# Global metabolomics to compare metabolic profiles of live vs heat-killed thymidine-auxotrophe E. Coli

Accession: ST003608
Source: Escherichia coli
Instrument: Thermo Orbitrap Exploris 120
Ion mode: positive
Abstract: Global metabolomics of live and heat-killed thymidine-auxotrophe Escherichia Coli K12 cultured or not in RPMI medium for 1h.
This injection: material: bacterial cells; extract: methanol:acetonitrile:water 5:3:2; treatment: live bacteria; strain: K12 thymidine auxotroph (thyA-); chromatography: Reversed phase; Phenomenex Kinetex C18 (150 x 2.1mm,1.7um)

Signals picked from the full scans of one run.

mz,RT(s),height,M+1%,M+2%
415.194,119,4.0e4,-,-
364.269,119,4.0e4,-,-
388.342,119,3.1e4,-,-
214.601,119,3.1e4,-,-
277.128,120,1.5e5,-,-
235.114,120,7.6e4,-,-
426.194,120,6.4e4,-,-
428.194,120,5.6e4,-,-
376.306,120,4.8e4,-,-
357.246,120,2.9e4,-,-
313.237,120,5.1e5,17,-
299.110,120,3.2e5,12,-
397.324,120,2.0e5,-,-
375.212,120,1.7e5,17,-
213.600,120,1.4e5,-,-
327.141,120,1.1e5,-,-
322.186,120,9.8e4,-,-
411.188,120,9.6e4,-,-
372.319,120,7.8e4,-,-
433.170,120,7.1e4,-,-
348.274,120,7.0e4,-,-
385.167,120,6.6e4,-,-
234.114,120,6.3e4,-,-
277.216,120,6.0e4,-,-
443.126,120,5.1e4,-,-
426.171,120,4.9e4,-,-
185.117,120,4.9e4,-,-
421.144,120,4.0e4,-,-
336.202,120,3.1e4,-,-
443.199,120,2.9e4,-,-
405.285,120,6.6e5,25,-
109.522,120,2.1e5,-,-
450.343,120,6.8e4,-,-
318.300,120,6.2e4,-,-
350.217,120,5.8e4,-,-
443.241,120,4.9e4,-,-
235.130,120,3.7e4,-,-
357.239,120,3.7e4,-,-
85.076,120,4.7e5,-,-
302.305,120,2.1e5,25,-
369.263,120,5.7e4,-,-
293.172,120,3.8e4,-,-
76.039,120,3.1e4,-,-
272.258,121,1.7e5,-,-
341.157,121,5.1e4,-,-
351.178,121,3.2e4,-,-
155.143,121,6.6e4,-,-
398.328,121,5.3e4,-,-
416.373,121,5.0e4,-,-
136.022,121,4.3e4,-,-
261.110,121,1.6e5,-,-
90.009,121,8.3e4,-,-
385.183,121,8.0e4,-,-
270.315,121,7.4e4,-,-
241.216,121,5.2e4,-,-
183.988,121,3.2e4,-,-
309.131,121,2.9e4,-,-
193.159,121,3.0e4,-,-
228.196,122,7.4e5,14,-
400.238,122,4.7e4,-,-
273.254,122,4.0e4,-,-
247.227,122,3.5e4,-,-
295.190,122,2.9e4,-,-
374.326,122,4.0e4,-,-
349.199,122,3.2e4,-,-
191.164,122,1.0e5,-,-
500.380,122,4.9e4,-,-
214.253,123,3.6e4,-,-
223.064,123,1.3e5,-,-
381.226,123,2.9e4,-,-
404.207,123,7.7e5,22,4
163.112,123,7.2e5,11,-
425.136,123,3.8e5,26,-
301.075,123,3.3e5,18,-
455.218,123,1.2e5,33,-
267.123,123,3.8e4,-,-
527.287,123,3.5e4,-,-
342.102,123,3.5e4,-,-
616.177,123,2.5e5,37,10
304.300,123,2.4e5,22,-
203.201,123,1.3e5,-,-
376.306,124,1.1e5,-,-
151.075,124,9.9e4,-,-
210.185,124,6.2e4,-,-
511.187,124,5.0e4,-,-
185.190,124,3.8e4,-,-
426.171,124,3.6e4,-,-
169.159,124,3.1e4,-,-
179.107,124,3.0e4,-,-
313.237,124,6.4e5,17,-
375.212,124,2.7e5,16,-
411.188,124,1.1e5,-,-
192.138,124,1.1e5,-,-
351.214,124,8.8e4,-,-
385.167,124,8.6e4,-,-
433.170,124,8.4e4,-,-
277.216,124,8.2e4,-,-
443.199,124,6.8e4,-,-
369.204,124,5.9e4,-,-
348.275,124,5.1e4,-,-
